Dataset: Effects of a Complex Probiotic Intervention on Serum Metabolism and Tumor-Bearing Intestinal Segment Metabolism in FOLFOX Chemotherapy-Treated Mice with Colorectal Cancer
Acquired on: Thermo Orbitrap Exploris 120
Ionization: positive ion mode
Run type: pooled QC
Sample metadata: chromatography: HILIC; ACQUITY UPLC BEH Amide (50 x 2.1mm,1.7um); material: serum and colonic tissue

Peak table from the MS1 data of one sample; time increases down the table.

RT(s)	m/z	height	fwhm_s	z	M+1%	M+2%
210	384.150	3.3e5	8	-	-	-
210	242.075	3.1e5	3	-	-	-
210	231.145	2.9e5	3	-	-	-
210	264.057	2.3e5	4	-	-	-
210	75.055	2.3e5	11	-	-	-
211	72.081	1.5e6	13	-	-	-
211	114.066	1.4e6	15	-	-	-
211	89.107	1.1e6	13	-	-	-
211	288.166	9.8e5	3	-	-	-
211	275.135	8.9e5	3	-	-	-
211	230.124	3.8e5	11	-	-	-
211	74.060	3.6e5	11	-	-	-
211	230.113	2.4e6	3	1	10	-
211	332.095	1.7e6	3	-	-	-
211	354.077	1.0e6	3	-	-	-
211	310.113	9.4e5	3	-	-	-
211	274.092	8.0e5	3	-	-	-
211	289.187	6.4e5	10	-	-	-
211	257.124	4.9e5	9	-	-	-
211	292.102	4.7e5	3	-	-	-
211	199.119	2.5e5	7	-	-	-
211	120.107	2.1e5	8	-	-	-
212	131.053	3.2e6	5	1	10	-
212	256.094	2.9e6	5	1	9	-
212	178.107	2.9e6	9	1	7	-
212	406.132	2.7e6	9	1	17	3
212	253.015	2.1e6	3	-	-	-
212	101.071	1.9e6	4	-	-	-
212	174.087	1.9e6	12	1	7	-
212	160.108	1.8e6	3	-	-	-
212	213.022	1.8e6	4	-	-	-
212	273.043	1.5e6	3	-	-	-
212	278.076	1.2e6	4	-	-	-
212	295.025	1.0e6	3	-	-	-
212	255.145	1.0e6	3	-	-	-
212	318.986	8.9e5	3	-	-	-
212	204.003	8.8e5	2	-	-	-
212	306.159	8.2e5	4	1	12	-
212	379.007	8.1e5	3	-	-	-
212	215.139	7.9e5	5	-	-	-
212	375.235	7.8e5	3	-	-	-
212	231.109	7.6e5	3	-	-	-
212	521.283	5.8e5	4	-	-	-
212	226.079	5.7e5	3	-	-	-
212	203.150	5.6e5	13	-	-	-
212	128.071	5.6e5	9	-	-	-
212	385.256	5.0e5	4	-	-	-
212	130.043	4.6e5	4	-	-	-
212	232.165	4.6e5	7	-	-	-
212	85.048	4.5e5	2	-	-	-
212	130.056	4.5e5	3	-	-	-
212	102.055	4.4e5	9	-	-	-
212	275.171	4.2e5	3	-	-	-
212	248.160	4.0e5	6	-	-	-
212	120.011	3.7e5	4	-	-	-
212	175.108	3.6e5	5	-	-	-
212	204.098	3.1e5	3	-	-	-
212	234.133	3.1e5	3	-	-	-
212	184.073	3.1e5	4	-	-	-
212	260.124	2.6e5	7	-	-	-
212	268.988	2.6e5	3	-	-	-
212	130.055	2.6e5	3	-	-	-
212	149.042	2.6e5	4	-	-	-
212	358.197	2.5e5	3	-	-	-
212	158.092	2.4e5	10	-	-	-
213	279.050	2.7e6	3	-	-	-
213	527.142	1.9e6	3	-	-	-
213	185.032	1.1e6	3	-	-	-
213	381.073	9.9e5	3	-	-	-
213	431.128	9.5e5	3	-	-	-
213	207.014	7.7e5	6	-	-	-
213	709.345	5.2e5	3	-	-	-
213	444.069	4.9e5	3	-	-	-
213	276.018	4.7e5	6	-	-	-
213	151.048	4.0e5	3	-	-	-
213	294.050	3.7e5	5	-	-	-
213	130.043	3.4e5	3	-	-	-
213	337.109	3.4e5	2	-	-	-
213	375.065	3.0e5	2	-	-	-
213	152.032	2.9e5	3	-	-	-
213	210.112	2.5e5	8	-	-	-
213	315.166	2.3e5	3	-	-	-
213	318.065	1.5e6	5	1	8	-
213	359.204	9.4e5	3	-	-	-
213	340.047	5.1e5	5	-	-	-
213	486.116	4.9e5	2	-	-	-
213	172.097	4.0e5	3	-	-	-
213	80.049	4.0e5	3	-	-	-
213	105.068	3.1e5	3	-	-	-
214	106.050	3.3e6	4	-	-	-
214	218.150	1.7e6	7	1	9	-
214	150.014	1.4e6	4	-	-	-
214	345.076	9.9e5	5	-	-	-
214	148.097	5.5e5	11	-	-	-
214	277.038	5.0e5	5	-	-	-
214	109.102	4.1e5	3	-	-	-
214	513.127	3.4e5	3	-	-	-
214	147.112	3.4e5	7	-	-	-
214	88.039	3.2e5	3	-	-	-
214	287.146	3.1e5	3	-	-	-
214	240.132	2.9e5	7	-	-	-
214	84.081	2.8e5	15	-	-	-
214	202.144	2.7e5	3	-	-	-
214	299.020	2.4e5	4	-	-	-
214	347.204	2.3e5	13	-	-	-
214	102.128	2.2e5	14	-	-	-
215	146.165	3.5e6	11	-	-	-
215	177.025	3.0e6	7	1	5	-
215	83.060	2.5e6	11	1	7	-
215	283.083	1.9e6	3	1	10	-
215	255.097	1.5e6	8	-	-	-
215	261.101	1.4e6	3	-	-	-
215	247.129	1.3e6	3	-	-	-
215	276.155	8.0e5	3	-	-	-
215	203.114	6.7e5	5	-	-	-
215	299.057	6.4e5	3	-	-	-
215	318.191	5.8e5	3	-	-	-
215	261.119	5.0e5	3	-	-	-
215	304.049	4.9e5	5	-	-	-
215	232.017	4.4e5	4	-	-	-
215	146.980	4.3e5	13	-	-	-
215	88.112	4.1e5	13	-	-	-
215	260.197	4.0e5	7	-	-	-
215	123.055	3.4e5	8	-	-	-
215	283.100	2.9e5	3	-	-	-
215	209.128	2.8e5	3	-	-	-
215	216.134	2.7e5	5	-	-	-
215	319.197	2.6e5	7	-	-	-
215	206.152	2.4e5	14	-	-	-
215	199.007	2.3e5	5	-	-	-
215	253.999	2.3e5	5	-	-	-
215	173.103	2.3e5	13	-	-	-
215	269.085	2.2e5	3	-	-	-
215	255.978	2.2e5	7	-	-	-
215	170.092	2.5e6	6	-	-	-
215	95.060	2.4e6	7	-	-	-
215	288.228	2.1e6	4	1	13	-
215	244.075	1.6e6	3	-	-	-
215	231.170	1.4e6	3	-	-	-
215	182.081	1.3e6	3	-	-	-
215	213.098	1.3e6	13	-	-	-
215	304.198	1.1e6	4	-	-	-
215	262.129	1.0e6	3	-	-	-
215	745.420	1.0e6	3	1	37	-
215	174.112	4.7e5	3	-	-	-
215	131.081	4.5e5	3	-	-	-
215	220.106	4.4e5	3	-	-	-
215	297.144	4.3e5	3	-	-	-
215	145.097	3.8e5	3	-	-	-
215	113.084	2.7e5	4	-	-	-
215	337.981	2.2e5	6	-	-	-
216	422.106	7.4e5	8	1	14	-
216	243.012	5.7e5	3	-	-	-
216	234.046	5.0e5	3	-	-	-
216	212.064	4.7e5	3	-	-	-
216	257.161	4.2e5	5	-	-	-
216	317.193	4.1e5	5	-	-	-
216	190.082	3.7e5	4	-	-	-
216	238.999	3.0e5	5	-	-	-
216	166.086	2.4e5	12	-	-	-
216	295.970	2.2e5	5	-	-	-
217	147.115	1.2e6	3	-	-	-
217	148.121	1.2e6	3	-	-	-
217	148.125	4.4e5	3	-	-	-
217	202.071	3.8e5	3	-	-	-
217	226.108	2.5e5	3	-	-	-
217	171.113	2.5e5	3	-	-	-
217	277.151	2.2e6	4	1	8	-
217	168.077	2.1e6	5	1	9	-
217	246.181	1.4e6	3	1	11	-
217	301.151	7.9e5	3	-	-	-
217	233.113	7.6e5	3	-	-	-
217	259.140	5.9e5	4	-	-	-
217	260.027	5.3e5	3	-	-	-
217	196.097	5.1e5	3	-	-	-
217	389.215	4.9e5	3	-	-	-
217	238.045	4.8e5	3	-	-	-
217	371.113	4.0e5	3	-	-	-
217	345.224	3.7e5	3	-	-	-
217	218.113	3.6e5	3	-	-	-
217	373.219	3.1e5	4	-	-	-
217	330.189	2.7e5	5	-	-	-
217	913.991	2.2e5	3	-	-	-
218	171.088	1.9e6	3	-	-	-
218	385.129	1.5e6	3	-	-	-
218	106.050	1.5e6	3	-	-	-
218	190.107	8.5e5	3	-	-	-
218	174.149	7.9e5	3	-	-	-
218	304.175	7.3e5	3	-	-	-
218	284.135	6.6e5	8	-	-	-
218	243.109	5.6e5	13	-	-	-
218	284.160	5.5e5	5	-	-	-
218	270.120	4.5e5	3	-	-	-
218	172.133	4.5e5	3	-	-	-
218	202.166	3.8e5	5	-	-	-
218	310.176	3.6e5	10	-	-	-
218	216.063	3.5e5	3	-	-	-
218	228.996	2.5e5	7	-	-	-
218	188.128	2.2e5	3	-	-	-
219	83.060	2.3e6	4	-	-	-
